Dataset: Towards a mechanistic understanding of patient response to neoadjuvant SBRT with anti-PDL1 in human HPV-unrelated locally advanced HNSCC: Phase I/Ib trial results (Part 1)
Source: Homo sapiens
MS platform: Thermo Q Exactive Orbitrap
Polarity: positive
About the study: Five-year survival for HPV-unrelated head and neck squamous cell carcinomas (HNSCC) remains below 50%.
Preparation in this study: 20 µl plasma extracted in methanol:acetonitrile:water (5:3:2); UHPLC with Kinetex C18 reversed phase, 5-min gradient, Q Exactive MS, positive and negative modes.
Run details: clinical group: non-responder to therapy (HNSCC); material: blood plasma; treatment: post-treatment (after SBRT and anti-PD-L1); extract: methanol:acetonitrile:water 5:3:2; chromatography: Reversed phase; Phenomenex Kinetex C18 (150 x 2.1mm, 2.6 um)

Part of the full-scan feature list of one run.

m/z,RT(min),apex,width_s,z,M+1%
144.138,4.33,3.8e4,3,-,-
131.061,4.33,3.3e4,2,-,-
154.123,4.33,3.1e4,2,-,-
174.076,4.33,3.1e4,3,-,-
186.112,4.35,4.5e4,3,-,-
69.071,4.35,3.9e4,3,-,-
168.016,4.35,3.1e4,2,-,-
140.070,4.35,9.8e4,3,-,-
127.075,4.35,6.9e4,6,-,-
196.126,4.35,4.1e4,7,-,-
156.077,4.35,3.6e4,2,-,-
539.146,4.35,3.5e4,7,-,-
147.076,4.35,2.8e4,3,-,-
292.964,4.36,6.9e4,7,-,-
100.113,4.36,6.5e4,3,-,-
99.092,4.36,3.2e4,2,-,-
188.128,4.36,5.0e4,3,-,-
75.101,4.36,4.5e4,2,-,-
210.112,4.36,3.6e4,13,-,-
149.060,4.36,3.5e4,8,-,-
140.034,4.36,3.4e4,6,-,-
167.081,4.36,3.4e4,2,-,-
138.066,4.36,3.2e4,4,-,-
290.312,4.37,8.5e4,6,-,-
290.302,4.37,5.8e4,4,-,-
156.042,4.37,4.7e4,4,-,-
140.082,4.37,3.9e4,6,-,-
147.065,4.37,3.6e4,2,-,-
607.169,4.37,3.6e4,3,-,-
147.113,4.37,3.2e4,5,-,-
182.058,4.37,3.0e4,8,-,-
612.184,4.37,4.8e4,21,-,-
188.092,4.37,4.1e4,14,-,-
447.099,4.37,4.0e4,22,-,-
165.091,4.37,3.7e4,2,-,-
235.133,4.37,3.3e4,2,-,-
98.014,4.38,5.2e4,22,-,-
667.175,4.39,3.7e4,6,-,-
521.118,4.39,3.3e4,4,-,-
118.032,4.39,2.7e4,3,-,-
352.015,4.40,3.8e4,18,-,-
612.163,4.40,3.7e4,10,-,-
268.979,4.40,3.6e4,2,-,-
595.136,4.40,3.5e4,2,-,-
391.284,4.40,3.4e4,3,-,-
338.017,4.40,3.3e4,2,-,-
360.151,4.40,3.2e4,2,-,-
248.095,4.43,3.6e4,3,-,-
188.128,4.43,3.4e4,9,-,-
186.112,4.43,3.2e4,11,-,-
88.113,4.43,2.7e4,5,-,-
303.023,4.43,2.6e4,2,-,-
199.133,4.43,3.3e4,3,-,-
113.024,4.43,3.2e4,5,-,-
154.123,4.43,3.0e4,4,-,-
133.101,4.43,2.3e4,3,-,-
107.071,4.44,3.2e4,4,-,-
324.002,4.44,3.8e4,10,-,-
85.048,4.44,2.5e4,5,-,-
124.059,4.45,3.1e4,5,-,-
607.170,4.45,3.0e4,3,-,-
115.070,4.45,2.9e4,4,-,-
235.133,4.45,2.8e4,5,-,-
156.077,4.45,3.5e4,8,-,-
140.070,4.46,7.8e4,2,-,-
81.034,4.46,4.1e4,10,-,-
91.028,4.46,4.0e4,26,-,-
94.066,4.46,3.8e4,7,-,-
141.051,4.46,3.0e4,3,-,-
158.986,4.46,2.6e4,2,-,-
114.074,4.47,3.9e4,17,-,-
357.066,4.47,3.0e4,9,-,-
661.085,4.47,2.6e4,1,-,-
153.033,4.47,3.6e4,12,-,-
144.138,4.47,3.1e4,9,-,-
127.058,4.47,3.1e4,6,-,-
169.046,4.47,2.8e4,4,-,-
307.113,4.48,3.1e4,2,-,-
75.101,4.50,3.8e4,10,-,-
73.533,4.50,3.1e4,2,-,-
210.112,4.50,3.1e4,2,-,-
73.066,4.50,2.8e4,2,-,-
111.064,4.50,2.7e4,7,-,-
129.091,4.50,2.6e4,4,-,-
152.107,4.50,3.3e4,3,-,-
159.065,4.51,3.4e4,4,-,-
182.058,4.51,3.4e4,4,-,-
335.019,4.51,3.3e4,15,-,-
173.079,4.51,2.8e4,7,-,-
174.076,4.51,2.7e4,2,-,-
168.123,4.51,3.3e4,11,-,-
121.101,4.51,3.0e4,3,-,-
350.015,4.52,8.9e4,31,-,-
292.961,4.52,5.1e4,12,-,-
130.159,4.52,3.8e4,5,-,-
214.123,4.52,3.1e4,10,-,-
379.990,4.52,3.0e4,4,-,-
164.107,4.52,2.6e4,3,-,-
165.983,4.53,3.2e4,10,-,-
128.082,4.54,3.5e4,15,-,-
676.046,4.54,3.2e4,6,-,-
184.133,4.54,2.7e4,3,-,-
201.972,4.54,2.6e4,2,-,-
140.070,4.54,1.0e5,5,-,-
388.046,4.54,3.2e4,5,-,-
174.076,4.55,3.2e4,3,-,-
157.049,4.55,3.1e4,10,-,-
135.003,4.55,3.0e4,6,-,-
169.046,4.55,3.0e4,3,-,-
133.101,4.55,2.7e4,3,-,-
227.164,4.55,3.2e4,5,-,-
197.117,4.55,2.9e4,3,-,-
629.154,4.56,3.5e4,6,-,-
85.048,4.56,2.7e4,4,-,-
150.055,4.56,2.6e4,2,-,-
76.077,4.56,2.5e4,2,-,-
94.066,4.56,2.5e4,6,-,-
145.097,4.56,2.4e4,3,-,-
357.008,4.57,5.8e4,16,-,-
521.137,4.57,3.7e4,19,-,-
293.231,4.57,3.5e4,4,-,-
107.071,4.57,3.3e4,6,-,-
140.070,4.57,9.8e4,3,-,-
208.097,4.58,3.3e4,17,-,-
297.243,4.58,3.2e4,6,-,-
213.148,4.59,3.1e4,3,-,-
595.156,4.59,2.6e4,2,-,-
113.096,4.60,2.6e4,6,-,-
131.061,4.60,2.5e4,2,-,-
355.011,4.60,9.6e4,20,-,-
338.017,4.60,4.1e4,22,-,-
391.284,4.60,4.0e4,12,-,-
359.007,4.60,3.7e4,14,-,-
228.232,4.60,3.1e4,12,-,-
137.071,4.60,2.7e4,4,-,-
145.041,4.61,4.8e4,26,-,-
268.979,4.61,3.6e4,6,-,-
379.990,4.61,3.5e4,2,-,-
510.185,4.61,3.5e4,4,-,-
214.107,4.61,3.0e4,5,-,-
324.002,4.61,2.9e4,2,-,-
293.235,4.61,2.7e4,1,-,-
100.510,4.61,2.8e4,4,-,-
214.123,4.61,2.7e4,3,-,-
89.072,4.61,2.6e4,4,-,-
148.097,4.61,2.6e4,4,-,-
290.308,4.62,7.1e4,3,-,-
295.927,4.62,6.9e4,3,-,-
121.101,4.63,3.4e4,6,-,-
103.087,4.63,3.0e4,7,-,-
129.091,4.63,3.0e4,5,-,-
293.007,4.63,2.7e4,6,-,-
612.185,4.64,4.0e4,8,-,-
307.113,4.64,3.6e4,17,-,-
225.185,4.64,3.3e4,4,-,-
193.122,4.64,2.9e4,2,-,-
150.027,4.64,2.9e4,6,-,-
69.071,4.64,2.6e4,5,-,-
198.992,4.64,3.3e4,17,-,-
213.148,4.64,3.2e4,5,-,-
156.077,4.65,3.4e4,10,-,-
165.091,4.65,3.4e4,9,-,-
235.133,4.65,3.3e4,10,-,-
95.050,4.65,3.1e4,6,-,-
109.522,4.65,2.5e4,3,-,-
612.160,4.66,3.5e4,20,-,-
357.066,4.66,3.3e4,7,-,-
124.059,4.66,2.9e4,9,-,-
188.128,4.66,2.9e4,4,-,-
373.016,4.67,4.8e4,30,-,-
521.117,4.67,3.7e4,9,-,-
180.990,4.67,3.3e4,5,-,-
667.175,4.67,3.0e4,4,-,-
152.082,4.67,2.7e4,3,-,-
139.039,4.67,2.6e4,2,-,-
388.046,4.68,3.4e4,8,-,-
75.101,4.68,3.3e4,4,-,-
188.092,4.68,3.3e4,23,-,-
165.055,4.69,3.2e4,14,-,-
208.039,4.69,3.3e4,11,-,-
211.133,4.69,2.6e4,4,-,-
111.064,4.70,3.3e4,3,-,-
368.997,4.70,4.3e4,21,-,-
100.048,4.70,3.9e4,21,-,-
353.026,4.70,3.8e4,10,-,-
269.247,4.70,3.8e4,9,-,-
374.098,4.70,3.7e4,5,-,-
137.071,4.70,3.6e4,6,-,-
207.032,4.70,3.1e4,4,-,-
343.017,4.70,3.1e4,4,-,-
118.058,4.70,2.7e4,13,-,-
539.145,4.70,2.6e4,4,-,-
140.070,4.71,9.6e4,4,-,-
154.123,4.71,3.0e4,5,-,-
125.043,4.71,2.8e4,3,-,-
214.107,4.71,2.5e4,5,-,-
97.065,4.72,3.5e4,21,-,-
182.117,4.72,2.9e4,12,-,-
658.224,4.74,3.7e4,11,-,-
100.012,4.74,3.2e4,7,-,-
221.117,4.74,3.0e4,4,-,-
197.117,4.74,2.8e4,4,-,-
131.061,4.75,3.2e4,14,-,-
152.107,4.75,2.5e4,3,-,-
118.065,4.75,2.4e4,3,-,-
174.076,4.76,3.1e4,6,-,-
332.206,4.77,3.8e4,3,-,-
253.216,4.77,3.4e4,9,-,-
179.107,4.77,3.3e4,3,-,-
113.096,4.77,3.2e4,3,-,-
116.972,4.77,3.5e4,6,-,-
94.066,4.78,3.1e4,6,-,-
150.055,4.78,2.7e4,8,-,-
209.154,4.79,4.0e4,19,-,-
114.074,4.79,3.4e4,8,-,-
211.169,4.80,3.8e4,10,-,-
406.138,4.80,3.4e4,9,-,-
447.099,4.80,3.2e4,9,-,-
100.012,4.80,3.2e4,4,-,-
352.016,4.80,3.1e4,9,-,-
539.145,4.80,3.1e4,3,-,-
126.046,4.80,3.0e4,10,-,-
127.075,4.80,8.6e4,26,-,-
171.076,4.80,3.3e4,9,-,-
187.133,4.80,3.3e4,9,-,-
107.086,4.80,2.7e4,3,-,-
182.058,4.80,2.4e4,6,-,-
510.185,4.81,3.3e4,10,-,-
75.101,4.81,2.7e4,6,-,-
612.184,4.81,3.2e4,9,-,-
125.024,4.82,2.8e4,6,-,-
193.122,4.83,2.4e4,5,-,-
120.066,4.83,2.5e4,2,-,-
113.108,4.84,2.8e4,11,-,-
129.091,4.84,2.7e4,3,-,-
133.101,4.84,2.6e4,6,-,-
179.092,4.85,2.8e4,3,-,-
127.075,4.87,8.2e4,4,-,-
190.107,4.87,2.8e4,3,-,-
225.185,4.87,2.6e4,4,-,-
107.086,4.87,2.6e4,4,-,-
155.975,4.88,2.7e4,3,-,-
521.136,4.88,4.4e4,12,-,-
76.077,4.90,3.2e4,6,-,-
297.242,4.90,2.4e4,3,-,-
197.117,4.91,3.7e4,9,-,-
228.232,4.91,3.4e4,8,-,-
154.123,4.91,2.8e4,3,-,-
172.170,4.91,2.7e4,6,-,-
168.016,4.93,3.1e4,3,-,-
373.016,4.93,2.9e4,3,-,-
353.010,4.93,2.9e4,2,-,-
204.123,4.93,2.8e4,3,-,-
190.107,4.93,2.7e4,3,-,-
185.092,4.93,2.6e4,3,-,-
179.091,4.94,2.8e4,3,-,-
658.224,4.94,2.8e4,3,-,-
117.960,4.94,2.7e4,2,-,-
141.102,4.95,2.6e4,4,-,-
174.957,4.95,2.6e4,3,-,-
207.033,4.95,3.2e4,11,-,-
106.050,4.95,2.5e4,3,-,-
168.055,4.96,2.3e4,2,-,-
139.963,4.97,2.4e4,2,-,-
